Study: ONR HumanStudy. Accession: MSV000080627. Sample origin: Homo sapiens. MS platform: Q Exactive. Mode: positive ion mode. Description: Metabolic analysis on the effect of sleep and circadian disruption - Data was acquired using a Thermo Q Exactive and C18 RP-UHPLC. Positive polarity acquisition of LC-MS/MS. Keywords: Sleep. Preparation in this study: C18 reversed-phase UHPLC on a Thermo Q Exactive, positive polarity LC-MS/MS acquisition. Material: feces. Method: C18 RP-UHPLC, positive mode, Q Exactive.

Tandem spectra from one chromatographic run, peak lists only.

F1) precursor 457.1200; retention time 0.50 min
BEGIN PEAKS
71.9643 [46]
85.0288 [100]
97.0288 [88]
99.0448 [49]
106.9828 [42]
151.0419 [46]
185.0445 [44]
214.2155 [49]
238.7479 [59]
293.3470 [53]
327.8454 [48]
429.6635 [53]
END PEAKS

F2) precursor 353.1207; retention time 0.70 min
BEGIN PEAKS
53.9574 [1]
84.0814 [2]
85.0289 [2]
97.0288 [2]
132.8308 [2]
157.0517 [2]
185.0439 [3]
267.9691 [4]
273.0381 [2]
308.9049 [3]
333.0664 [2]
353.1200 [100]
END PEAKS

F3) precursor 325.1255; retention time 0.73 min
BEGIN PEAKS
57.0704 [7]
73.0291 [6]
84.8799 [5]
85.0288 [10]
97.0293 [7]
99.0452 [5]
99.8677 [5]
116.0179 [6]
170.0582 [7]
307.0837 [6]
325.1249 [100]
END PEAKS

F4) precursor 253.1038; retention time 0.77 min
BEGIN PEAKS
55.9352 [7]
155.0354 [4]
170.0573 [51]
183.9124 [12]
201.9223 [13]
211.9293 [5]
213.9225 [100]
231.9330 [27]
236.9378 [12]
253.1040 [57]
END PEAKS

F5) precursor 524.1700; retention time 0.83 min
BEGIN PEAKS
123.0447 [5]
137.0614 [4]
151.0390 [24]
303.0851 [100]
304.0937 [20]
END PEAKS

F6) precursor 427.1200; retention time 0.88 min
BEGIN PEAKS
52.9489 [5]
84.8702 [5]
97.0292 [6]
133.0662 [13]
137.0598 [51]
139.0406 [7]
183.1006 [7]
203.0736 [10]
221.0833 [11]
294.8825 [5]
427.1198 [100]
END PEAKS

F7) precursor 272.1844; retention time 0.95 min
BEGIN PEAKS
73.0285 [7]
98.9763 [4]
114.0913 [100]
115.0947 [8]
123.0442 [12]
128.9858 [6]
139.0390 [41]
146.9984 [8]
170.9986 [5]
174.0256 [7]
183.0313 [6]
189.0096 [6]
193.0890 [5]
221.0806 [6]
227.0226 [8]
239.0953 [10]
257.1020 [7]
END PEAKS

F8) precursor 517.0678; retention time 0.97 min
BEGIN PEAKS
237.9592 [4]
252.9830 [5]
264.9781 [8]
265.9859 [12]
277.9906 [6]
314.9984 [7]
316.0070 [6]
325.0051 [5]
334.0129 [7]
343.9591 [5]
343.9973 [100]
345.0018 [22]
362.0081 [10]
363.0182 [6]
476.0399 [7]
END PEAKS

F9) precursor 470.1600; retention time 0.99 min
BEGIN PEAKS
123.0441 [56]
139.0391 [100]
140.0439 [9]
147.0456 [4]
151.0400 [5]
165.0543 [28]
291.0853 [66]
292.0941 [13]
323.0802 [4]
END PEAKS

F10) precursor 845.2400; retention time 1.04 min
BEGIN PEAKS
123.0439 [42]
139.0391 [100]
147.0454 [5]
165.0569 [25]
291.0854 [83]
292.0938 [15]
END PEAKS

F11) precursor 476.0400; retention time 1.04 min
BEGIN PEAKS
66.8861 [5]
123.0454 [10]
139.0406 [10]
151.0407 [8]
237.9581 [6]
252.9837 [8]
254.2631 [6]
264.9799 [8]
265.0712 [8]
265.9905 [6]
314.6821 [7]
316.0071 [9]
343.9961 [100]
345.0056 [23]
362.0135 [8]
END PEAKS

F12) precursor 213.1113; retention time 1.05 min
BEGIN PEAKS
72.0815 [17]
88.0758 [17]
93.0706 [13]
95.0491 [21]
95.0853 [13]
99.0442 [12]
107.0502 [12]
107.0854 [41]
109.0648 [19]
121.1010 [14]
123.0805 [24]
125.0599 [19]
131.0855 [17]
135.0820 [19]
139.0390 [14]
149.0960 [29]
151.0389 [15]
151.0752 [60]
153.0908 [24]
167.0338 [26]
167.0701 [13]
169.0858 [100]
170.0900 [11]
177.0909 [37]
195.0652 [16]
195.1015 [81]
196.1053 [16]
213.1098 [76]
END PEAKS

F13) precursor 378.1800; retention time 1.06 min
BEGIN PEAKS
85.0285 [5]
121.0661 [5]
137.0598 [10]
140.0485 [4]
155.0700 [7]
181.0859 [100]
182.0894 [14]
199.0597 [8]
199.0965 [53]
200.0998 [6]
END PEAKS

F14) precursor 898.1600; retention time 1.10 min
BEGIN PEAKS
52.9419 [4]
80.0954 [5]
80.8799 [5]
252.9832 [6]
343.9974 [100]
345.0071 [24]
362.0122 [12]
460.4070 [6]
894.2158 [7]
END PEAKS

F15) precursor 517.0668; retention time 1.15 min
BEGIN PEAKS
223.9762 [5]
237.9555 [5]
264.9787 [10]
265.9858 [13]
277.9860 [7]
314.9936 [7]
316.0073 [7]
324.9990 [6]
334.0130 [6]
338.0071 [6]
343.9971 [100]
345.0013 [30]
362.0071 [11]
363.0130 [5]
476.0392 [8]
END PEAKS

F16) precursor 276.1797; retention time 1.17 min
BEGIN PEAKS
55.9352 [9]
95.0493 [5]
123.0454 [7]
183.9147 [12]
190.1461 [7]
199.0995 [11]
201.9230 [15]
203.9409 [8]
213.9225 [100]
231.9328 [24]
234.9547 [8]
235.0978 [8]
236.9425 [14]
241.1064 [13]
254.9093 [19]
272.9250 [11]
276.1796 [40]
END PEAKS

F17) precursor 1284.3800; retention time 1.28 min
BEGIN PEAKS
123.0441 [21]
139.0408 [38]
165.0547 [13]
291.0562 [5]
291.0854 [100]
292.0891 [11]
423.1356 [6]
END PEAKS

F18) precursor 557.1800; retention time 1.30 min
BEGIN PEAKS
97.0292 [7]
123.0451 [10]
139.0405 [24]
251.0893 [7]
292.9763 [25]
557.1830 [100]
END PEAKS

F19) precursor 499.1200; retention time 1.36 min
BEGIN PEAKS
123.0453 [7]
132.0102 [5]
137.0611 [29]
140.0698 [21]
181.0492 [38]
217.0693 [7]
224.9870 [5]
238.1508 [5]
244.0413 [10]
250.2076 [6]
255.0307 [48]
272.0511 [12]
273.0475 [11]
275.0728 [46]
293.0874 [78]
294.0869 [9]
299.1494 [32]
317.0881 [8]
319.0633 [7]
322.0755 [22]
337.0723 [46]
378.0827 [32]
379.0833 [100]
380.0928 [25]
390.9418 [6]
391.0906 [22]
392.0922 [7]
493.2064 [6]
END PEAKS

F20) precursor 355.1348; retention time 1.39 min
BEGIN PEAKS
50.9919 [12]
77.9947 [12]
147.0452 [13]
165.1950 [15]
167.0705 [20]
185.0302 [15]
205.0497 [16]
235.7869 [18]
250.0853 [100]
251.0883 [18]
267.7860 [15]
295.7752 [16]
314.8790 [25]
316.0704 [18]
323.1129 [30]
END PEAKS

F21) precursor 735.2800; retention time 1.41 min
BEGIN PEAKS
75.0183 [4]
123.0444 [45]
139.0390 [100]
147.0457 [8]
151.0406 [5]
165.0569 [22]
233.8245 [4]
243.2476 [4]
255.7277 [5]
265.1456 [5]
291.0855 [37]
292.0938 [5]
END PEAKS

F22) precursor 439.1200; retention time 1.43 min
BEGIN PEAKS
123.0455 [5]
135.0454 [5]
137.0233 [11]
139.0390 [100]
140.0443 [9]
151.0388 [11]
289.0696 [65]
290.0735 [11]
307.0797 [10]
END PEAKS

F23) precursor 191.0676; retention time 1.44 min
BEGIN PEAKS
105.0709 [9]
105.9628 [77]
107.9596 [27]
116.9661 [38]
123.9655 [7]
128.0204 [7]
133.0648 [20]
139.9821 [59]
149.9543 [14]
151.9513 [10]
154.9706 [7]
161.0609 [6]
167.9544 [5]
167.9646 [17]
167.9792 [100]
168.9800 [8]
169.9622 [5]
191.0677 [46]
END PEAKS

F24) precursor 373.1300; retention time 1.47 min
BEGIN PEAKS
72.0809 [100]
118.1523 [5]
123.0454 [17]
128.8456 [4]
139.0399 [7]
141.0568 [5]
151.0390 [40]
155.0351 [10]
165.0560 [5]
181.0515 [23]
187.0625 [26]
226.1101 [20]
247.0635 [6]
284.0927 [5]
303.0851 [57]
373.1321 [65]
END PEAKS

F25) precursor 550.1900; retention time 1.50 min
BEGIN PEAKS
123.0455 [8]
139.0408 [5]
151.0391 [20]
165.0559 [4]
181.0519 [5]
303.0851 [100]
304.0881 [13]
END PEAKS

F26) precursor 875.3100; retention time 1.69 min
BEGIN PEAKS
185.0808 [5]
397.1460 [24]
398.1512 [5]
501.1579 [100]
502.1618 [26]
END PEAKS

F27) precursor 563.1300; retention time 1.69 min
BEGIN PEAKS
98.9763 [18]
116.9873 [11]
128.9873 [9]
143.0016 [17]
158.9962 [49]
161.0120 [16]
170.9987 [17]
177.0096 [28]
185.0121 [28]
189.0071 [18]
201.0072 [18]
203.0258 [10]
219.0173 [51]
237.0276 [36]
259.0525 [14]
280.0288 [9]
283.0482 [14]
287.0475 [9]
295.0485 [18]
301.0646 [9]
313.0576 [20]
351.0656 [9]
385.0883 [10]
403.0905 [36]
427.0916 [25]
517.1231 [100]
518.1271 [29]
535.1447 [11]
END PEAKS

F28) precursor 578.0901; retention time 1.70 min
BEGIN PEAKS
153.0547 [15]
169.0495 [17]
184.0731 [31]
185.0809 [30]
209.0806 [14]
216.9789 [14]
234.9899 [27]
240.9788 [15]
241.9866 [16]
256.0019 [26]
257.0103 [23]
274.0171 [15]
282.9884 [17]
283.9964 [17]
294.9891 [13]
298.0124 [60]
299.0232 [23]
310.0128 [19]
311.0193 [36]
312.0278 [21]
340.0235 [12]
385.0220 [17]
400.0449 [100]
401.0500 [49]
418.0558 [15]
419.0618 [16]
427.0343 [14]
442.0551 [26]
END PEAKS

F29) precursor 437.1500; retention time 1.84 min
BEGIN PEAKS
85.0288 [5]
123.0455 [18]
137.0598 [72]
139.0390 [100]
140.0442 [8]
147.0444 [18]
149.0616 [9]
151.0408 [12]
155.0724 [10]
179.0701 [14]
181.0518 [12]
183.0673 [9]
209.0813 [8]
251.1272 [7]
277.1052 [29]
304.0932 [9]
305.1046 [14]
END PEAKS

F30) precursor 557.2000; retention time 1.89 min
BEGIN PEAKS
97.0292 [4]
157.0513 [6]
181.0502 [6]
181.0858 [5]
207.0648 [6]
270.0175 [5]
279.0905 [10]
279.1192 [95]
280.1223 [15]
281.1038 [23]
281.1394 [100]
301.0717 [35]
312.0341 [5]
END PEAKS

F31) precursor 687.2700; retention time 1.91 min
BEGIN PEAKS
301.0718 [10]
409.1216 [11]
409.1827 [100]
410.1869 [22]
411.2019 [6]
END PEAKS

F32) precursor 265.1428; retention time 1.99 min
BEGIN PEAKS
93.0707 [8]
95.0490 [14]
99.0439 [10]
105.0698 [14]
109.0647 [12]
111.0440 [32]
119.0854 [15]
121.0647 [9]
121.1010 [7]
131.0855 [14]
133.0648 [11]
145.1010 [14]
147.0804 [19]
149.0959 [8]
159.0802 [22]
159.1165 [15]
161.0957 [11]
173.0961 [9]
175.0753 [29]
187.0753 [12]
187.1116 [16]
189.0909 [16]
193.0860 [42]
201.1275 [7]
207.1007 [9]
247.1325 [12]
249.1114 [50]
265.1462 [100]
END PEAKS

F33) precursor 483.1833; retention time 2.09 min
BEGIN PEAKS
85.0292 [7]
95.0499 [4]
127.0404 [9]
137.0598 [100]
138.0633 [33]
163.0767 [7]
167.0723 [9]
181.0521 [9]
205.0887 [9]
265.0884 [4]
266.0926 [9]
286.1176 [6]
297.1151 [7]
298.1148 [14]
303.1260 [11]
315.1244 [7]
316.1306 [9]
END PEAKS

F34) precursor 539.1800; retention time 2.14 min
BEGIN PEAKS
137.0615 [3]
167.0700 [5]
175.0365 [29]
175.0778 [4]
176.0414 [3]
181.0494 [11]
181.0885 [5]
185.0449 [4]
232.0703 [9]
233.0811 [4]
234.0885 [3]
249.1117 [41]
250.1153 [7]
267.0852 [2]
281.1380 [2]
329.0835 [12]
347.1550 [5]
395.1399 [3]
477.1720 [6]
539.1821 [100]
END PEAKS

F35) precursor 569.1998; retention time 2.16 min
BEGIN PEAKS
167.0725 [14]
175.0366 [15]
177.0544 [6]
181.0495 [100]
189.0943 [4]
199.0631 [4]
205.0886 [4]
209.0841 [7]
219.1015 [49]
220.1082 [5]
249.1155 [4]
419.1775 [5]
569.1986 [20]
END PEAKS

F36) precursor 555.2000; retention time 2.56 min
BEGIN PEAKS
73.0285 [6]
107.0489 [6]
131.0492 [9]
136.0535 [4]
137.0598 [11]
153.0566 [8]
155.0704 [5]
159.0823 [5]
161.0593 [8]
163.0751 [7]
167.0702 [88]
168.0779 [96]
169.0812 [16]
181.0495 [100]
181.0883 [27]
182.0530 [12]
187.0755 [11]
193.0861 [12]
199.0598 [6]
205.0889 [4]
219.1017 [10]
224.1037 [11]
249.1115 [51]
250.1152 [16]
422.1956 [9]
447.3526 [5]
END PEAKS

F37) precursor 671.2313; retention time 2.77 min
BEGIN PEAKS
137.0611 [5]
151.0388 [10]
181.0495 [22]
205.0470 [100]
206.0535 [8]
232.0735 [4]
671.2313 [15]
END PEAKS

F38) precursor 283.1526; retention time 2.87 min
BEGIN PEAKS
71.0493 [27]
93.0697 [24]
95.0491 [35]
95.0855 [23]
97.0647 [27]
99.0439 [97]
101.0596 [48]
107.0856 [30]
109.0647 [25]
111.0803 [25]
119.0856 [21]
121.0282 [31]
127.1118 [23]
137.0961 [30]
145.1011 [25]
155.1065 [21]
163.1116 [31]
171.1166 [34]
173.0961 [22]
191.1066 [51]
205.1222 [55]
223.1326 [91]
231.1375 [59]
247.1323 [62]
249.1482 [45]
265.1427 [100]
266.1460 [23]
283.1510 [66]
END PEAKS

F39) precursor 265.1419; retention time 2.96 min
BEGIN PEAKS
71.0493 [16]
81.0698 [19]
93.0698 [18]
95.0489 [24]
99.0438 [38]
107.0855 [18]
109.0647 [22]
119.0856 [18]
121.1012 [20]
123.0805 [23]
135.0804 [20]
145.1013 [21]
149.0962 [20]
151.0751 [41]
152.0830 [35]
161.0961 [21]
165.0907 [36]
166.0623 [20]
178.0988 [17]
178.1590 [28]
179.1064 [20]
189.0910 [18]
191.1062 [17]
205.1222 [21]
247.1319 [24]
249.1153 [21]
249.1474 [24]
265.1406 [100]
END PEAKS

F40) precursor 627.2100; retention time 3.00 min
BEGIN PEAKS
107.0499 [5]
137.0612 [7]
151.0408 [7]
161.0615 [6]
167.0702 [14]
177.0558 [5]
181.0494 [9]
191.0711 [12]
193.0883 [6]
205.0470 [100]
206.0499 [10]
207.0657 [15]
209.0831 [5]
249.0791 [6]
415.1428 [5]
429.1573 [5]
627.2050 [31]
END PEAKS

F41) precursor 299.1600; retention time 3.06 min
BEGIN PEAKS
93.0697 [4]
99.0439 [14]
107.0491 [100]
108.0524 [8]
121.1012 [5]
133.0648 [7]
183.1017 [6]
187.1118 [9]
227.1271 [4]
247.1322 [8]
265.1427 [32]
283.1528 [4]
END PEAKS

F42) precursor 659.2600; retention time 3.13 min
BEGIN PEAKS
107.0503 [8]
137.0597 [16]
167.0701 [10]
181.0494 [100]
182.0532 [11]
199.0600 [5]
209.0805 [7]
285.1108 [5]
415.1373 [7]
END PEAKS

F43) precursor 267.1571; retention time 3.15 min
BEGIN PEAKS
71.0493 [22]
81.0699 [27]
85.0648 [20]
93.0708 [21]
95.0490 [18]
95.0855 [23]
97.0646 [17]
99.0439 [32]
101.0596 [22]
105.0698 [17]
107.0855 [26]
109.0649 [22]
119.0869 [21]
121.1012 [25]
123.0803 [28]
125.0598 [20]
127.0771 [19]
133.1014 [18]
149.0964 [17]
163.1115 [18]
169.0519 [24]
170.0571 [31]
183.1016 [39]
191.1095 [19]
209.1202 [30]
233.1570 [18]
249.1477 [31]
267.1563 [100]
END PEAKS

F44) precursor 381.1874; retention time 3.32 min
BEGIN PEAKS
71.0500 [48]
81.0699 [53]
83.0499 [35]
93.0708 [60]
95.0491 [49]
95.0865 [57]
97.0648 [45]
99.0440 [97]
107.0868 [52]
109.0647 [53]
109.1024 [34]
111.0804 [47]
119.0856 [40]
123.0432 [100]
123.0803 [48]
125.0977 [63]
127.0770 [34]
127.1120 [39]
133.1029 [37]
135.0805 [43]
149.0980 [33]
153.0929 [33]
155.1089 [39]
163.1138 [36]
165.0910 [61]
183.1020 [39]
195.1008 [41]
251.1298 [36]
END PEAKS

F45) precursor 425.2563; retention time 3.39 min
BEGIN PEAKS
59.0495 [12]
71.0494 [8]
81.0700 [9]
83.0493 [8]
85.0656 [9]
93.0698 [9]
95.0491 [10]
95.0854 [10]
97.0657 [10]
99.0439 [17]
107.0854 [12]
109.0649 [14]
111.0805 [12]
121.1009 [7]
123.0803 [14]
125.0962 [20]
133.1013 [7]
135.0805 [9]
149.0959 [12]
153.0907 [10]
165.0910 [9]
183.0630 [9]
183.1013 [8]
197.0788 [12]
253.1041 [9]
267.1241 [10]
351.2142 [20]
425.2549 [100]
END PEAKS

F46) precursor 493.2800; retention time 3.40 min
BEGIN PEAKS
59.0499 [7]
71.0498 [7]
83.0498 [8]
85.0656 [7]
89.0604 [6]
93.0707 [7]
95.0855 [8]
97.1020 [7]
99.0439 [12]
107.0856 [13]
109.0648 [9]
109.1021 [7]
119.0868 [8]
121.1010 [10]
123.0805 [11]
125.0961 [17]
133.1029 [7]
135.0822 [7]
137.0616 [8]
149.0963 [9]
153.0929 [7]
163.1136 [7]
165.0928 [7]
183.1042 [6]
227.1311 [11]
447.3556 [6]
475.2756 [8]
493.2793 [100]
END PEAKS

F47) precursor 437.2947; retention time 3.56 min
BEGIN PEAKS
81.0698 [4]
83.0496 [2]
93.0696 [4]
95.0490 [4]
95.0855 [5]
97.0646 [3]
99.0439 [4]
107.0853 [5]
109.0646 [4]
109.1014 [3]
111.0805 [3]
119.0860 [3]
121.1021 [3]
123.0432 [2]
123.0805 [4]
125.0962 [6]
126.0557 [3]
127.0763 [2]
133.1022 [3]
135.0808 [3]
137.0972 [2]
149.0960 [3]
165.0921 [2]
167.1078 [3]
177.0923 [2]
183.1030 [2]
419.2829 [6]
437.2918 [100]
END PEAKS

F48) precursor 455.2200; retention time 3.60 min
BEGIN PEAKS
81.0706 [40]
93.0697 [50]
95.0491 [47]
95.0856 [53]
97.1020 [34]
99.0440 [79]
107.0855 [62]
109.0659 [47]
109.1024 [39]
111.0807 [44]
121.1013 [54]
123.0446 [34]
123.0807 [44]
125.0961 [100]
127.0768 [35]
127.1133 [38]
133.1028 [35]
135.0818 [38]
137.0979 [38]
149.0962 [68]
151.0774 [33]
153.0929 [39]
155.1082 [36]
163.1137 [34]
165.0928 [38]
167.1086 [35]
183.1042 [36]
232.0735 [37]
END PEAKS

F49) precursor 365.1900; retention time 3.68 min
BEGIN PEAKS
67.0550 [40]
81.0699 [58]
93.0697 [56]
95.0490 [66]
95.0854 [81]
97.0648 [47]
99.0440 [100]
99.0812 [41]
107.0855 [47]
109.0650 [66]
109.1023 [39]
111.0816 [39]
119.0856 [53]
121.1025 [45]
123.0805 [71]
125.0960 [67]
127.1132 [42]
133.1018 [47]
135.0822 [44]
137.0979 [40]
145.1030 [45]
149.0980 [44]
151.1135 [43]
163.1117 [50]
167.0722 [41]
209.1198 [46]
335.0962 [39]
349.2054 [37]
END PEAKS

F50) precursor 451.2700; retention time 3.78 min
BEGIN PEAKS
81.0700 [6]
93.0698 [8]
95.0491 [6]
95.0853 [6]
99.0439 [9]
101.0602 [5]
107.0853 [8]
109.0647 [6]
109.1013 [7]
111.0803 [6]
123.0417 [6]
123.0802 [7]
125.0962 [11]
127.0756 [6]
133.1023 [5]
135.0803 [6]
137.0596 [5]
149.0961 [7]
163.1120 [6]
165.0896 [7]
183.1016 [6]
211.0943 [6]
235.0939 [13]
251.1247 [11]
309.1662 [9]
335.1829 [9]
433.2572 [7]
451.2718 [100]
END PEAKS

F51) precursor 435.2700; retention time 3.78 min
BEGIN PEAKS
59.0495 [48]
81.0700 [70]
83.0856 [55]
93.0699 [55]
95.0491 [54]
95.0854 [84]
97.0647 [45]
97.1009 [50]
99.0441 [66]
107.0854 [62]
109.0648 [54]
109.1011 [68]
111.0803 [57]
123.0807 [59]
125.0959 [100]
133.1012 [45]
135.0805 [53]
149.0592 [48]
153.0907 [46]
167.0697 [69]
193.1227 [60]
209.0801 [67]
209.1198 [47]
227.1276 [50]
251.1250 [45]
291.1935 [96]
293.1342 [48]
417.2625 [94]
END PEAKS
